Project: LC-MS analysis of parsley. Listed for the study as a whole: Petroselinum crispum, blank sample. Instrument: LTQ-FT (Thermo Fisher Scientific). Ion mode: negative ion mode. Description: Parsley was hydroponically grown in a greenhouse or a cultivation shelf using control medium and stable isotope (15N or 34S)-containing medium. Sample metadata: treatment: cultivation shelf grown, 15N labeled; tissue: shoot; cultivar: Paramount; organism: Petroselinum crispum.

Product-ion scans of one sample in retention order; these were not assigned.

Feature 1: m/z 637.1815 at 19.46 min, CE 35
309.265[32] 370.878[84] 398.953[215] 401.089[56] 455.186[45] 503.420[999] 525.388[63] 549.145[42]

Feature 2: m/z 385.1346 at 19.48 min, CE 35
339.133[999]

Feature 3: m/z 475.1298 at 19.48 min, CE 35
132.984[676] 218.986[825] 327.095[157] 334.770[149] 343.304[354] 344.834[392] 385.250[149] 429.120[999] 429.966[821] 431.282[468] 438.885[88] 457.064[446]

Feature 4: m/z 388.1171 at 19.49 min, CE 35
341.162[102] 342.230[999]

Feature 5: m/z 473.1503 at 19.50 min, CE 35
132.848[48] 174.967[30] 179.014[53] 262.892[95] 332.913[58] 338.946[97] 341.338[115] 343.245[89] 355.287[113] 386.961[237] 389.329[49] 426.891[999] 427.764[35] 445.404[47] 453.251[123]

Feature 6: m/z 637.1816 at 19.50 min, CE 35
295.294[229] 297.138[460] 341.125[444] 439.126[129] 472.891[500] 501.083[63] 503.349[904] 553.946[644] 565.990[384] 575.186[207] 591.148[957] 601.079[79] 619.334[999]

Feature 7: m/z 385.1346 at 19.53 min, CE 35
339.173[999]

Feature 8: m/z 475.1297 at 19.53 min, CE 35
133.073[137] 164.887[119] 166.934[198] 175.038[233] 283.272[202] 325.909[49] 329.005[199] 341.305[270] 363.063[106] 385.082[316] 388.130[146] 388.846[60] 415.261[308] 429.189[999] 431.189[473]

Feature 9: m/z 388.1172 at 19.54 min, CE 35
341.280[130] 342.146[999]

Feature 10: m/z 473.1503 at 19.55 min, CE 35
269.225[337] 341.174[50] 343.364[61] 369.174[85] 374.926[56] 381.314[33] 386.203[34] 387.018[101] 389.348[32] 400.997[32] 410.944[79] 424.809[60] 426.924[999] 454.927[97] 455.997[41]

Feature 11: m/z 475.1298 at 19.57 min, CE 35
295.019[139] 329.044[999] 341.205[56] 383.197[475] 385.457[260] 386.185[216] 392.145[264] 410.937[216] 413.246[177] 427.018[159] 427.803[127] 429.118[722] 430.869[92] 457.234[277]

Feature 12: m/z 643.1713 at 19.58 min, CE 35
303.160[98] 321.145[82] 479.207[239] 497.259[119] 539.285[317] 625.188[999]

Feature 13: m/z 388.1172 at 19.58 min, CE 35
341.184[90] 342.155[999]

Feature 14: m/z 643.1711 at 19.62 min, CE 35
303.031[142] 321.115[77] 479.171[229] 497.201[135] 539.169[390] 625.240[999]

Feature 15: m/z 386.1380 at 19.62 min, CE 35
339.204[97] 340.214[999]

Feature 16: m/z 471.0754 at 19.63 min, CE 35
341.106[251] 387.056[506] 424.972[999]

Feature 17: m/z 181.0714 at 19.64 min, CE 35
58.959[66] 70.981[61] 72.933[31] 85.017[49] 86.954[35] 88.946[259] 100.919[397] 113.046[98] 114.942[39] 118.886[378] 130.899[140] 143.010[106] 148.937[82] 160.983[79] 163.008[999]

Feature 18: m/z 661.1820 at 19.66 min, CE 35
317.109[44] 411.287[32] 453.113[100] 471.278[706] 495.221[56] 513.266[198] 567.171[127] 585.309[314] 601.268[108] 619.353[158] 629.199[999] 643.269[241]

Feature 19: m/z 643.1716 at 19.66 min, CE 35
303.065[115] 321.163[68] 437.086[34] 479.194[169] 497.146[75] 539.313[284] 625.228[999]

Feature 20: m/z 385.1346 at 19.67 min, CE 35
339.545[98] 340.189[999]

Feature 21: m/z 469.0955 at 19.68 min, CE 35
202.862[33] 261.154[47] 296.912[39] 309.165[40] 332.967[43] 334.998[63] 339.193[63] 363.127[33] 371.253[44] 384.939[496] 409.914[54] 422.463[147] 423.109[999] 451.091[167]

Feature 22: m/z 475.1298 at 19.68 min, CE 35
176.025[194] 308.167[255] 341.859[185] 369.150[127] 378.062[55] 388.103[157] 391.738[132] 415.240[70] 429.986[320] 457.678[999]

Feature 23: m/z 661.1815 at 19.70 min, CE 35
403.205[37] 411.155[60] 435.193[82] 453.218[122] 471.254[780] 495.235[36] 513.237[151] 566.730[31] 567.395[68] 585.260[373] 587.380[39] 601.327[116] 619.277[163] 629.218[999] 643.267[284]

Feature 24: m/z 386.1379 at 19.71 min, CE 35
339.341[104] 340.224[999]

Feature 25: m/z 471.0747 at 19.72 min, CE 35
341.271[208] 380.926[37] 387.101[430] 425.076[999]

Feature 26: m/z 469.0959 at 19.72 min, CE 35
170.988[37] 323.032[53] 328.930[41] 333.206[36] 339.321[69] 349.130[79] 363.224[64] 364.993[39] 383.318[53] 385.151[418] 422.482[96] 423.103[999] 424.111[58] 425.138[112] 427.133[70] 451.124[164]

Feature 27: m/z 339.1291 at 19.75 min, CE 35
160.958[77] 207.050[999]

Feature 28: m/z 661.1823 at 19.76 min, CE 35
435.242[39] 453.175[39] 471.236[795] 495.359[32] 513.283[194] 535.135[56] 549.193[33] 567.376[110] 568.928[32] 585.265[384] 601.320[102] 619.258[177] 629.233[999] 643.181[192]

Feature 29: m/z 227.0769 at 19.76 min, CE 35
181.084[999]

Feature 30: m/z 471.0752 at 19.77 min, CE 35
338.988[48] 341.267[147] 387.168[314] 424.917[999]

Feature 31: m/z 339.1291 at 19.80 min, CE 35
161.009[71] 207.038[999]

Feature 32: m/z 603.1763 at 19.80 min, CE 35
393.173[32] 411.200[91] 471.213[327] 493.265[39] 525.294[200] 543.342[999] 571.143[46]

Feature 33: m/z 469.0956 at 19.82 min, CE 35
211.004[33] 216.880[31] 246.993[95] 297.150[64] 319.226[33] 332.950[35] 335.133[72] 339.116[391] 341.224[32] 365.249[51] 385.089[999] 391.432[45] 423.000[860] 433.329[51] 446.128[126]

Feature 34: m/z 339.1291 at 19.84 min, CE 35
160.988[74] 207.120[999]

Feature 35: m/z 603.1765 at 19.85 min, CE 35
393.146[41] 411.065[118] 471.272[384] 493.311[32] 511.091[55] 525.324[246] 543.318[999] 571.359[46]

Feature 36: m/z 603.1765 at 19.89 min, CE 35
411.190[109] 471.216[408] 493.305[55] 525.329[277] 543.303[999] 571.254[104]

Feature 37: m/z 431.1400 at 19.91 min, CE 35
138.916[247] 158.981[48] 291.133[38] 297.095[35] 333.093[999] 339.067[59] 341.205[270] 385.140[105] 413.258[304]

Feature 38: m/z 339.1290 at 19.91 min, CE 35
125.904[36] 161.059[52] 162.141[58] 207.106[950] 208.083[999] 294.124[111]

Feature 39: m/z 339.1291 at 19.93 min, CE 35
101.000[53] 118.965[129] 131.046[79] 143.023[184] 160.953[154] 179.045[999] 207.100[142] 208.099[173] 209.043[119] 235.193[98] 281.145[36] 295.131[191]

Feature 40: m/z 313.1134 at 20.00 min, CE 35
267.154[999]

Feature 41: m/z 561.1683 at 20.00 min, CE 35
220.875[336] 309.112[272] 336.786[299] 341.021[740] 349.326[426] 388.228[232] 462.670[203] 473.307[779] 477.225[163] 487.204[398] 515.263[964] 517.204[999]

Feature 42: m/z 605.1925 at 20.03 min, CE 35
215.077[56] 265.029[147] 283.264[138] 317.160[84] 329.173[72] 377.221[44] 397.308[72] 411.151[32] 415.201[117] 472.182[97] 526.485[33] 544.177[187] 545.302[63] 573.333[999] 587.205[108]

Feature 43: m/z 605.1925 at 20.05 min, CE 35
265.218[100] 266.187[33] 283.179[71] 284.270[31] 341.214[46] 349.366[40] 377.167[42] 397.303[49] 398.315[42] 415.351[77] 417.465[32] 473.161[61] 556.204[32] 573.349[42] 574.316[999] 575.366[269] 588.323[62]

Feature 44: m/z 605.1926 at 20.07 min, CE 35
265.086[143] 283.113[93] 317.151[52] 397.230[65] 415.244[165] 511.343[39] 544.417[32] 573.265[999] 587.343[52]

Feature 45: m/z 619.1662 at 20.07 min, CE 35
309.167[43] 411.201[82] 429.252[960] 453.272[82] 471.305[370] 525.223[75] 543.303[679] 569.172[49] 587.344[999] 601.377[323]

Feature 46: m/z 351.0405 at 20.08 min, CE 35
150.947[99] 192.906[85] 211.026[999]

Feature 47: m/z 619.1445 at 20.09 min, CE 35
411.242[84] 429.317[999] 453.278[82] 471.216[326] 525.315[102] 543.343[598] 569.369[33] 575.356[32] 587.326[959] 601.410[280]

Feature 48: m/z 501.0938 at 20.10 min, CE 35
165.038[86] 190.964[999] 203.233[87] 212.887[42] 282.735[74] 291.216[58] 308.855[280] 317.308[105] 337.214[98] 351.049[70] 366.850[188] 401.345[122] 402.980[125] 413.313[125] 439.240[150] 455.244[313] 456.970[219] 483.213[593]

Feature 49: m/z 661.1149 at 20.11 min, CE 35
309.150[214] 351.067[999] 471.351[108] 513.206[40] 585.334[79] 629.269[138] 643.264[57]

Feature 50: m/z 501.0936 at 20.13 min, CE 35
186.959[146] 191.064[999] 251.098[110] 261.308[92] 306.971[114] 339.082[157] 357.027[124] 379.122[149] 391.014[372] 393.263[96] 402.980[55] 409.475[73] 413.148[74] 429.240[96] 440.277[336] 457.188[99] 459.257[215] 483.060[156]

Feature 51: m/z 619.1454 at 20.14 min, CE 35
411.281[89] 429.276[999] 453.254[44] 471.314[381] 525.320[114] 543.329[551] 569.219[45] 575.401[38] 587.279[935] 601.293[258]

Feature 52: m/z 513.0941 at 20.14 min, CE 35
164.915[52] 202.898[259] 233.195[107] 241.081[75] 303.160[168] 309.221[283] 319.112[94] 321.066[999] 341.313[89] 350.923[32] 403.435[120] 425.339[84] 449.079[121] 495.042[68]

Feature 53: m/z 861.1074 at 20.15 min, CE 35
424.480[34] 544.186[793] 545.107[999] 546.046[40] 550.194[56] 551.455[43] 657.015[69] 668.056[50] 668.933[36] 735.952[593] 737.043[939]

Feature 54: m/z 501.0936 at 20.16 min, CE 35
190.923[999] 203.922[201] 204.815[171] 217.128[102] 251.223[264] 307.168[193] 339.223[200] 341.249[204] 371.168[205] 397.129[106] 403.099[188] 413.346[204] 440.398[402] 441.341[164] 457.178[873] 482.286[83] 483.149[413]

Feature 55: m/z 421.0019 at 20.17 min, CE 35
191.001[999]

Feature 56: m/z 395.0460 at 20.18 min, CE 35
173.077[367] 191.165[431] 202.974[672] 219.180[204] 226.055[494] 251.156[529] 271.219[139] 272.711[672] 288.878[430] 297.100[382] 307.156[844] 330.997[923] 348.755[221] 376.848[999]

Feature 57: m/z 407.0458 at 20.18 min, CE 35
199.015[33] 203.051[188] 232.964[284] 275.081[127] 285.033[32] 303.100[999] 371.121[40] 389.060[745]

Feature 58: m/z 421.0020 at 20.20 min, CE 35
191.076[999]

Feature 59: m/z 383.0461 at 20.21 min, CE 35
159.004[53] 171.051[38] 191.025[999] 210.874[63] 264.856[64] 267.146[43] 280.173[80] 322.956[209] 331.302[82] 337.317[96] 338.844[111] 341.237[312] 347.424[44]

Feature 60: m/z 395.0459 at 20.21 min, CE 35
191.029[775] 231.088[573] 233.110[204] 263.135[139] 272.835[172] 295.368[81] 307.183[574] 313.276[191] 322.995[120] 333.090[708] 334.741[207] 349.072[999] 351.106[69] 376.905[439] 378.393[331]

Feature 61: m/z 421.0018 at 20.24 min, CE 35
190.975[999] 402.952[36]

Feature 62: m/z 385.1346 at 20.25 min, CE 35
339.153[999]

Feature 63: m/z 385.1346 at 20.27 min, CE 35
339.204[999]

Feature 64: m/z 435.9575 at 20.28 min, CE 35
191.106[35] 199.958[114] 243.954[47] 257.997[520] 287.909[66] 302.036[317] 303.999[36] 329.879[59] 331.964[999] 345.859[205] 392.002[284] 417.416[72] 418.018[618]

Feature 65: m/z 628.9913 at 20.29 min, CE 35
225.234[56] 228.841[34] 241.091[49] 287.312[118] 332.936[97] 395.069[247] 397.305[38] 408.176[36] 425.122[78] 437.082[999] 471.441[49] 500.551[38] 525.148[36] 547.421[117] 584.763[152] 585.534[75] 609.981[33]

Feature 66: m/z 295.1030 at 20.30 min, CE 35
84.964[62] 88.900[396] 96.989[85] 100.980[451] 112.896[465] 115.053[491] 118.974[464] 125.060[48] 130.921[112] 133.023[999] 142.990[220] 149.040[64] 160.982[45] 179.012[105] 249.056[125] 251.133[108] 277.032[64]

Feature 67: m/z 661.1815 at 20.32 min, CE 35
411.290[57] 435.260[40] 453.164[68] 471.225[576] 495.319[53] 513.249[165] 567.376[108] 585.313[425] 601.306[87] 611.293[34] 619.324[122] 629.357[999] 643.289[240]

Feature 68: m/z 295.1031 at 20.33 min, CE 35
86.870[41] 97.054[68] 100.992[628] 112.969[450] 114.984[467] 118.852[599] 130.920[149] 132.999[999] 142.940[146] 161.060[61] 174.952[45] 179.046[64] 187.019[66] 205.014[35] 219.105[65] 248.957[112] 251.141[314] 277.122[39]

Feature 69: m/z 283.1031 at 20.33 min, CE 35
237.159[999]

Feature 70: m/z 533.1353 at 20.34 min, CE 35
191.198[97] 233.151[141] 275.191[439] 309.197[333] 329.056[85] 401.403[237] 434.721[285] 445.087[999] 489.197[178] 501.304[116] 515.487[309]

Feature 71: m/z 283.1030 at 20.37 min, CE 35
237.102[999]

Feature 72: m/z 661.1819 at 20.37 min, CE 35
411.237[36] 435.259[30] 453.216[105] 471.192[644] 495.309[60] 513.175[241] 525.430[30] 567.247[137] 585.276[446] 587.385[32] 601.227[111] 617.159[32] 619.312[128] 629.313[999] 643.167[310]

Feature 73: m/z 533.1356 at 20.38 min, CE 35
191.063[999] 319.091[395] 339.140[524] 375.044[139] 429.196[88] 432.922[262] 441.310[374] 443.082[329] 447.191[506]

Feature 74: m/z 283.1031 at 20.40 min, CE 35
237.071[999]
